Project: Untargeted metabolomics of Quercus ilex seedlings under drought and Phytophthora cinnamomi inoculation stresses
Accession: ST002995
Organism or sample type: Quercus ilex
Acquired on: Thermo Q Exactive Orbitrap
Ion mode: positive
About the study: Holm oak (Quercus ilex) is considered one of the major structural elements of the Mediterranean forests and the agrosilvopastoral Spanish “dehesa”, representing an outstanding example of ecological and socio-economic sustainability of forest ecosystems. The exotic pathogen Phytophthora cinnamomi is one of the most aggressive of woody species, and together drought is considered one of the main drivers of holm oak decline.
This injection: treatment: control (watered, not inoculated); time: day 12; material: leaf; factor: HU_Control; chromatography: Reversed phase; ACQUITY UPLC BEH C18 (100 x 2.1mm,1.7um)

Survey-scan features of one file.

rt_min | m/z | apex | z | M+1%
0.50 | 179.091 | 1.9e6 | - | -
0.50 | 161.044 | 1.7e6 | - | -
0.50 | 177.039 | 1.6e6 | - | -
0.50 | 203.102 | 1.6e6 | - | -
0.50 | 161.080 | 1.5e6 | - | -
0.50 | 216.086 | 1.4e6 | - | -
0.50 | 240.086 | 1.3e6 | - | -
0.50 | 269.069 | 1.3e6 | - | -
0.50 | 351.176 | 1.3e6 | - | -
0.50 | 152.070 | 9.8e6 | - | -
0.50 | 183.068 | 8.1e6 | - | -
0.50 | 197.047 | 7.1e6 | - | -
0.50 | 162.076 | 7.0e6 | - | -
0.50 | 292.102 | 6.1e6 | - | -
0.50 | 143.070 | 5.8e6 | - | -
0.50 | 396.149 | 5.3e6 | - | -
0.50 | 198.076 | 4.7e6 | - | -
0.50 | 153.054 | 4.3e6 | - | -
0.50 | 181.052 | 4.3e6 | - | -
0.50 | 156.065 | 3.8e6 | - | -
0.50 | 359.100 | 3.7e6 | - | -
0.50 | 218.102 | 3.6e6 | - | -
0.50 | 227.058 | 3.6e6 | - | -
0.50 | 86.096 | 3.4e6 | - | -
0.50 | 192.050 | 3.4e6 | - | -
0.50 | 314.091 | 3.1e6 | - | -
0.50 | 497.092 | 3.1e6 | - | -
0.50 | 219.097 | 2.9e6 | - | -
0.50 | 299.133 | 2.8e6 | - | -
0.50 | 182.081 | 2.6e6 | - | -
0.50 | 108.080 | 2.6e6 | - | -
0.50 | 278.123 | 2.5e6 | - | -
0.50 | 308.133 | 2.5e6 | - | -
0.50 | 935.077 | 2.4e6 | 1 | 39
0.50 | 328.124 | 2.3e6 | - | -
0.50 | 305.065 | 2.3e6 | - | -
0.50 | 174.112 | 2.2e6 | - | -
0.50 | 124.075 | 2.0e6 | - | -
0.50 | 276.107 | 2.0e6 | - | -
0.50 | 335.039 | 2.0e6 | - | -
0.50 | 265.091 | 1.9e6 | - | -
0.50 | 176.055 | 1.9e6 | - | -
0.50 | 868.215 | 1.8e6 | - | -
0.50 | 238.092 | 1.8e6 | - | -
0.50 | 315.070 | 1.8e6 | - | -
0.50 | 230.113 | 1.7e6 | - | -
0.50 | 158.154 | 1.6e6 | - | -
0.50 | 241.081 | 1.5e6 | - | -
0.51 | 241.074 | 1.0e7 | - | -
0.51 | 188.091 | 1.0e7 | - | -
0.51 | 289.069 | 4.1e6 | - | -
0.51 | 109.065 | 3.2e6 | - | -
0.51 | 373.115 | 2.6e6 | - | -
0.51 | 162.112 | 1.9e6 | - | -
0.51 | 134.060 | 1.8e6 | - | -
0.51 | 883.206 | 1.6e6 | - | -
0.51 | 205.071 | 1.4e6 | - | -
0.51 | 344.191 | 1.3e6 | - | -
0.51 | 178.122 | 1.3e6 | - | -
0.51 | 320.134 | 1.3e6 | - | -
0.51 | 133.049 | 5.2e6 | - | -
0.51 | 79.021 | 3.7e6 | - | -
0.51 | 156.138 | 2.7e6 | - | -
0.51 | 307.080 | 2.7e6 | - | -
0.51 | 263.088 | 2.5e6 | - | -
0.51 | 125.023 | 2.5e6 | - | -
0.51 | 293.098 | 2.4e6 | - | -
0.51 | 119.033 | 2.1e6 | - | -
0.51 | 211.096 | 1.6e6 | - | -
0.51 | 155.034 | 1.4e6 | - | -
0.52 | 238.128 | 1.0e7 | 1 | 12
0.52 | 113.034 | 5.4e6 | - | -
0.52 | 158.081 | 5.0e6 | - | -
0.52 | 172.060 | 4.6e6 | - | -
0.52 | 280.139 | 4.1e6 | - | -
0.52 | 143.034 | 3.2e6 | - | -
0.52 | 141.054 | 2.9e6 | - | -
0.52 | 226.128 | 2.7e6 | - | -
0.52 | 128.070 | 2.6e6 | - | -
0.52 | 253.023 | 2.0e6 | - | -
0.52 | 206.065 | 2.0e6 | - | -
0.52 | 611.139 | 1.5e6 | - | -
0.52 | 72.081 | 3.6e6 | - | -
0.52 | 316.160 | 2.2e6 | - | -
0.52 | 123.047 | 2.1e6 | - | -
0.52 | 649.218 | 1.4e6 | - | -
0.52 | 298.149 | 1.3e6 | - | -
0.53 | 131.010 | 4.7e6 | - | -
0.53 | 160.060 | 2.9e6 | - | -
0.53 | 289.055 | 2.0e6 | - | -
0.53 | 245.076 | 1.9e6 | - | -
0.53 | 107.070 | 1.6e6 | - | -
0.53 | 151.096 | 1.3e6 | - | -
0.53 | 310.149 | 4.2e6 | 1 | 16
0.53 | 200.055 | 1.8e6 | - | -
0.54 | 211.063 | 3.5e6 | - | -
0.54 | 595.144 | 3.1e6 | 1 | 35
0.54 | 222.060 | 1.9e6 | - | -
0.54 | 177.006 | 1.7e6 | - | -
0.54 | 305.084 | 3.1e6 | - | -
